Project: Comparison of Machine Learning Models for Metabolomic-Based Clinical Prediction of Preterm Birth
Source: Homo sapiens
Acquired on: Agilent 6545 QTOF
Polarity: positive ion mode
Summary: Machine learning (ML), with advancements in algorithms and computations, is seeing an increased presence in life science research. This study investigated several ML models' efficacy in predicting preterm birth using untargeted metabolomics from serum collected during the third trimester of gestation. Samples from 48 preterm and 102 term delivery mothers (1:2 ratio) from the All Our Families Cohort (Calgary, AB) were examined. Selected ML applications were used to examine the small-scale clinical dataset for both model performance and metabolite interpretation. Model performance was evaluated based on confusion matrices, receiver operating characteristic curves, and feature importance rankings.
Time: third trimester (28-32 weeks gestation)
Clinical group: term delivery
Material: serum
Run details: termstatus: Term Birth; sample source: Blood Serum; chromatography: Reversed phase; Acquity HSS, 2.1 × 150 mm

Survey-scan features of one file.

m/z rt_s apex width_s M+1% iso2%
251.184 357 1.2e3 3 - -
620.419 357 1.1e3 7 - -
222.146 357 1.0e3 4 - -
268.211 357 9.4e2 3 - -
464.190 357 9.7e2 3 - -
149.060 358 6.0e3 3 9 -
625.375 358 3.6e3 7 26 -
211.095 358 2.4e3 5 - -
343.172 358 1.7e3 7 - -
414.304 358 1.3e3 10 - -
105.033 358 1.5e3 4 - -
251.161 358 1.1e3 4 - -
115.998 358 1.6e3 4 - -
217.029 358 1.0e3 3 - -
139.111 359 1.5e3 4 - -
673.302 359 1.2e3 3 27 -
195.099 360 3.9e3 4 - -
288.216 360 1.2e3 4 - -
157.122 360 1.0e3 3 - -
155.106 360 9.6e2 5 - -
326.192 360 3.1e3 3 14 -
209.078 360 1.5e3 4 - -
217.081 360 1.4e3 13 - -
243.156 360 4.2e3 6 13 -
144.138 360 2.2e3 4 - -
595.327 360 1.2e3 8 - -
262.141 360 1.0e3 4 - -
337.124 361 3.6e3 4 - -
346.195 361 1.8e3 8 - -
125.541 361 1.1e3 4 - -
244.262 361 1.3e3 3 - -
318.130 361 1.0e3 3 - -
283.114 362 2.5e3 6 13 -
295.150 362 3.1e3 5 - -
265.188 362 2.4e3 3 15 -
669.401 362 1.6e3 8 38 -
257.135 363 1.3e3 9 - -
149.023 363 2.7e3 4 - -
271.150 363 4.2e3 7 - -
191.128 363 1.4e3 4 - -
101.059 364 1.3e3 4 - -
341.155 364 2.2e3 6 - -
389.213 364 1.1e3 13 - -
458.330 364 1.9e3 9 - -
123.080 364 1.8e3 7 - -
281.171 364 9.6e2 19 - -
177.148 365 1.7e3 4 - -
111.080 365 3.4e3 4 9 -
167.106 365 1.6e3 4 - -
352.172 365 1.1e3 3 - -
202.143 365 9.9e2 4 - -
235.130 365 3.5e3 10 - -
247.153 365 2.9e3 5 24 -
296.185 365 2.1e3 8 18 -
327.140 365 1.7e3 4 - -
261.107 365 1.6e3 4 - -
639.354 365 9.9e2 8 - -
291.118 366 2.3e3 6 - -
163.567 366 2.2e3 5 18 -
223.093 366 1.9e3 7 - -
143.054 366 1.3e3 5 - -
285.100 366 9.3e2 5 - -
317.192 366 2.4e3 3 17 -
368.208 366 2.1e3 8 - -
387.198 366 1.4e3 6 23 -
289.140 367 1.3e3 5 - -
236.126 367 2.1e3 3 - -
172.133 367 1.8e3 4 - -
287.147 368 1.8e3 6 - -
508.315 368 2.0e3 9 23 -
502.357 368 2.5e3 9 26 -
178.086 368 1.4e3 4 - -
192.100 368 1.2e3 4 - -
255.120 369 3.8e3 4 11 -
253.140 369 2.7e3 8 18 -
390.221 369 1.5e3 8 40 -
433.239 369 1.2e3 13 - -
231.060 369 1.0e3 4 - -
185.117 369 3.3e3 4 11 -
141.554 369 3.1e3 3 - -
295.114 369 2.8e3 7 14 -
263.124 369 1.8e3 6 - -
287.080 369 1.1e3 3 - -
280.152 369 1.0e3 4 - -
287.182 370 3.0e3 6 14 -
164.107 370 2.0e3 4 - -
247.091 370 1.2e3 5 - -
191.128 370 1.3e3 5 - -
101.059 370 1.6e3 4 - -
339.176 370 1.2e3 7 - -
431.223 371 9.8e2 9 - -
552.342 371 2.1e3 9 - -
232.989 371 1.9e3 4 - -
208.094 371 1.6e3 3 - -
254.971 371 1.3e3 3 - -
227.059 371 1.0e3 4 - -
347.159 372 2.8e3 4 22 -
233.076 372 2.4e3 4 - -
234.986 372 1.1e3 4 - -
171.101 372 1.1e3 6 - -
211.093 372 3.3e3 4 11 -
412.234 372 1.2e3 8 - -
134.546 372 1.2e3 4 - -
546.383 372 2.1e3 9 - -
244.263 372 1.3e3 4 - -
477.265 373 1.6e3 10 - -
318.130 373 1.3e3 3 - -
147.080 373 1.2e3 6 - -
302.231 373 1.1e3 3 - -
312.178 373 9.7e2 4 - -
209.078 374 9.2e2 5 - -
361.218 374 1.3e3 4 - -
249.109 374 2.3e3 8 - -
236.128 375 1.3e3 4 - -
238.110 375 1.1e3 5 - -
241.140 375 1.4e3 6 - -
434.247 375 1.0e3 8 - -
237.109 376 6.3e3 4 - -
231.098 376 1.6e3 10 20 -
305.134 376 1.3e3 13 - -
205.131 377 1.2e3 3 - -
596.368 377 1.8e3 9 - -
590.409 377 1.8e3 9 27 -
521.291 377 1.6e3 9 31 -
291.203 377 1.5e3 3 - -
205.083 377 4.3e3 4 10 -
233.114 377 3.3e3 16 - -
281.171 377 1.0e3 5 - -
186.148 378 1.1e3 3 - -
264.156 378 3.1e3 3 - -
251.124 378 2.0e3 18 19 -
267.120 379 5.2e3 4 - -
105.033 379 1.4e3 3 - -
275.124 379 9.5e2 6 - -
639.391 379 5.6e3 8 27 6
242.175 379 3.2e3 3 15 -
227.126 379 1.3e3 9 - -
634.435 379 1.2e3 8 38 -
223.094 380 3.7e3 4 14 -
303.083 380 1.3e3 3 - -
241.104 380 1.2e3 5 - -
285.166 380 1.2e3 4 - -
179.104 380 9.9e2 6 - -
239.125 380 2.4e3 6 16 -
565.317 380 1.5e3 9 28 -
247.093 380 1.0e3 4 - -
169.086 380 9.7e2 10 - -
326.981 380 9.7e2 4 - -
302.031 380 1.1e3 4 - -
499.249 381 1.9e3 4 28 -
155.106 381 1.0e3 5 - -
253.104 381 9.6e2 9 - -
353.705 381 9.6e2 8 - -
683.417 381 2.9e3 8 29 -
247.129 381 1.2e3 7 - -
363.215 381 4.9e3 3 25 -
209.115 382 5.6e3 4 12 -
399.176 382 2.4e3 3 21 -
353.203 382 2.4e3 9 13 -
277.140 382 2.3e3 32 20 -
200.164 382 1.4e3 7 - -
340.208 382 1.0e3 4 - -
208.075 383 3.6e3 3 24 -
609.343 383 1.3e3 9 32 -
279.156 383 2.2e3 21 - -
212.164 383 4.6e3 3 12 -
230.174 383 3.4e3 4 16 -
299.145 383 1.6e3 5 20 -
235.094 384 3.0e3 4 11 -
372.738 384 9.6e2 9 42 -
190.086 384 2.2e3 3 - -
130.065 384 1.5e3 4 - -
375.216 385 3.2e3 9 30 -
147.030 385 1.4e3 94 - -
202.082 385 1.1e3 4 - -
285.130 386 1.6e3 4 - -
727.442 386 1.3e3 9 - -
242.247 386 9.5e2 3 - -
134.096 386 5.3e3 4 11 -
252.122 386 3.4e3 3 - -
329.156 386 1.2e3 7 23 -
653.370 386 1.0e3 10 35 -
122.096 387 3.3e3 5 - -
394.751 387 1.3e3 8 49 -
293.194 387 1.2e3 6 - -
293.135 387 3.3e3 5 17 -
384.294 387 1.4e3 6 26 -
268.224 387 3.2e3 4 17 -
238.143 387 1.1e3 5 - -
243.156 388 5.7e3 4 13 -
397.229 388 2.7e3 8 37 -
195.099 388 1.6e3 5 - -
202.216 388 1.6e3 4 - -
309.130 388 1.6e3 4 18 -
250.141 389 4.1e3 4 - -
228.159 389 1.3e3 4 - -
244.263 389 1.3e3 4 - -
433.276 389 3.8e3 8 - -
367.135 390 5.0e3 3 16 -
241.104 390 1.4e3 5 - -
419.242 390 2.2e3 9 - -
192.107 390 1.1e3 15 - -
214.143 391 2.8e3 4 14 -
416.764 391 1.3e3 8 43 -
339.176 391 2.5e3 4 25 -
477.302 392 5.6e3 9 21 -
216.195 392 2.6e3 3 14 -
290.268 392 1.3e3 3 - -
472.346 392 1.1e3 9 27 -
302.031 392 1.3e3 4 - -
438.777 392 1.1e3 8 47 -
219.174 392 1.6e3 4 - -
441.255 393 1.7e3 8 48 -
262.237 394 2.5e3 3 15 -
219.097 394 1.3e3 5 - -
347.229 394 1.1e3 4 - -
107.085 394 9.3e2 16 - -
235.093 394 2.1e3 4 - -
280.187 394 1.0e3 5 - -
237.145 394 4.8e3 9 - -
521.328 395 6.9e3 10 23 5
178.099 395 2.0e3 4 - -
516.372 395 1.4e3 10 30 -
205.122 395 6.9e3 3 13 -
463.268 395 1.3e3 8 - -
121.089 395 4.7e3 4 - -
277.176 395 1.1e3 4 - -
216.099 395 1.1e3 3 - -
122.096 396 3.1e3 6 - -
267.120 396 4.0e3 5 - -
278.137 396 1.2e3 4 - -
211.132 396 1.1e3 7 - -
263.124 396 3.7e3 7 - -
236.161 396 1.6e3 4 - -
387.234 397 1.2e3 6 - -
171.138 397 2.5e3 4 - -
287.181 397 3.0e3 9 15 -
243.158 397 2.3e3 4 18 -
170.575 397 1.3e3 3 - -
261.169 398 2.7e3 3 - -
305.134 398 1.2e3 6 - -
560.398 398 1.6e3 9 - -
331.208 398 5.3e3 6 14 -
214.143 398 4.4e3 4 12 -
352.172 399 3.4e3 4 18 -
310.198 399 3.6e3 3 14 -
256.190 399 2.4e3 3 - -
278.172 399 2.4e3 3 - -
610.383 399 1.9e3 9 21 -
604.424 399 1.5e3 9 - -
285.129 399 1.5e3 4 - -
101.950 399 1.2e3 75 - -
269.114 400 1.7e3 4 18 -
294.195 400 1.4e3 3 - -
241.177 400 1.2e3 4 - -
247.130 401 1.3e3 13 - -
648.450 401 1.3e3 9 - -
257.135 401 1.1e3 6 - -
315.263 401 1.9e3 3 18 -
311.145 401 1.2e3 7 - -
231.098 401 9.7e2 5 - -
183.101 402 2.6e3 13 - -
653.406 402 6.0e3 8 27 7
313.161 402 3.4e3 5 - -
327.176 402 2.4e3 11 - -
123.080 402 1.8e3 20 - -
285.166 403 1.2e3 9 - -
375.234 403 3.4e3 7 19 -
248.128 403 1.6e3 4 - -
697.432 404 3.6e3 9 - -
280.187 404 1.2e3 4 - -
295.150 404 4.2e3 5 - -
271.114 404 2.3e3 5 - -
238.143 405 1.2e3 5 - -
698.436 405 1.0e3 9 - -
208.133 405 2.1e3 4 - -
207.098 405 2.0e3 5 - -
360.211 405 3.3e3 9 31 -
406.218 406 2.8e3 8 23 -
741.458 406 1.7e3 9 35 -
382.223 406 3.9e3 9 40 -
340.210 406 2.3e3 4 18 -
301.161 406 1.8e3 7 - -
148.562 406 1.2e3 3 - -
244.262 406 1.0e3 4 - -
261.108 407 2.9e3 5 13 -
379.746 407 1.4e3 9 37 -
334.236 407 1.1e3 3 - -
579.333 407 1.1e3 11 30 -
404.237 407 4.1e3 9 43 -
237.145 407 3.7e3 5 - -
227.125 407 1.5e3 4 - -
329.192 407 1.4e3 8 - -
419.259 408 1.9e3 6 20 -
237.109 408 2.8e3 9 - -
158.153 408 1.2e3 6 - -
142.122 408 1.1e3 4 - -
153.127 408 1.0e3 5 - -
171.138 408 1.0e3 5 - -
323.182 408 1.1e3 12 - -
623.359 408 1.1e3 10 - -
112.059 408 9.8e2 4 - -
267.120 409 4.8e3 8 13 -
401.759 409 1.7e3 9 - -
426.250 409 3.3e3 8 - -
249.145 409 3.2e3 5 16 -
345.187 409 1.5e3 5 - -
178.123 409 1.4e3 4 - -
186.956 409 1.3e3 90 - -
217.081 410 2.4e3 3 - -
423.772 410 1.8e3 9 43 -
339.176 410 9.4e2 6 - -
277.104 410 3.3e3 3 11 -
126.549 410 1.8e3 4 - -
294.167 410 1.5e3 3 - -
231.098 410 1.3e3 6 - -
210.147 410 9.7e2 7 - -
448.263 410 3.0e3 8 - -
211.595 410 1.5e3 5 37 -
155.106 410 1.5e3 5 - -
426.751 410 1.4e3 9 36 -
234.110 410 1.2e3 4 - -
212.128 410 1.0e3 4 - -
425.213 410 1.0e3 5 - -
269.135 411 3.3e3 4 12 -
292.189 411 3.0e3 5 21 -
445.785 411 1.8e3 8 40 -
271.189 411 1.4e3 3 - -
205.120 411 1.2e3 7 - -
219.174 411 1.0e3 4 - -
463.285 411 9.9e2 7 - -
448.764 412 1.2e3 9 44 -
289.200 412 1.1e3 4 - -
177.089 412 9.8e2 4 - -
467.798 413 1.4e3 9 50 -
470.276 414 2.1e3 8 51 -
389.213 414 1.7e3 8 24 -
263.161 414 2.5e3 5 - -
337.124 414 4.1e3 3 16 -
301.197 414 2.5e3 7 - -
299.161 414 2.4e3 8 12 -
492.289 414 1.6e3 8 - -
489.811 414 1.2e3 9 46 -
473.234 414 1.1e3 4 - -
238.146 415 2.2e3 4 - -
343.124 415 1.2e3 8 - -
514.302 415 1.1e3 9 61 -
369.141 415 1.0e3 5 - -
219.097 415 2.1e3 4 - -
215.164 415 1.5e3 3 - -
230.174 415 4.9e3 5 15 -
321.142 415 3.0e3 8 17 -
302.044 415 1.0e3 4 - -
355.171 415 9.5e2 3 - -
241.074 416 6.2e3 3 10 -
125.096 416 2.6e3 3 - -
157.122 416 2.2e3 4 14 -
271.151 416 2.0e3 4 14 -
142.056 416 1.4e3 4 - -
153.090 416 1.3e3 4 - -
180.138 416 1.3e3 4 - -
287.080 416 1.3e3 5 - -
202.120 416 1.0e3 4 - -
153.021 416 9.8e2 3 - -
449.210 416 4.2e3 2 17 -
132.549 416 2.5e3 4 - -
222.101 416 2.5e3 3 24 -
443.193 416 1.5e3 3 - -
203.127 416 1.4e3 4 - -
112.036 416 1.4e3 4 - -
282.100 416 1.4e3 4 - -
107.085 416 1.3e3 5 - -
194.119 416 1.2e3 9 - -
298.072 416 1.0e3 3 - -
411.227 416 9.8e2 11 42 -
288.154 416 2.7e3 3 14 -
180.174 416 1.7e3 3 - -
141.571 416 1.7e3 3 - -
137.096 416 1.2e3 9 - -
490.273 416 1.1e3 2 28 -
209.117 417 4.6e3 4 11 -
198.185 417 3.7e3 4 15 -
135.080 417 2.1e3 4 - -
162.085 417 1.3e3 4 - -
433.239 417 1.2e3 9 32 -
91.054 417 1.1e3 5 - -
241.119 417 2.5e3 4 19 -
282.138 417 1.0e3 4 - -
316.247 418 2.5e3 3 21 -
423.197 418 2.8e3 4 21 -
158.153 418 1.6e3 3 - -
268.965 418 1.0e3 3 - -
217.047 418 4.7e3 4 12 -
279.038 418 2.7e3 4 12 -
251.161 419 4.7e3 11 - -
137.522 419 1.4e3 4 - -
277.130 419 1.6e3 4 29 -
252.160 419 1.2e3 6 - -
193.120 420 4.9e3 7 - -
263.134 420 1.9e3 4 - -
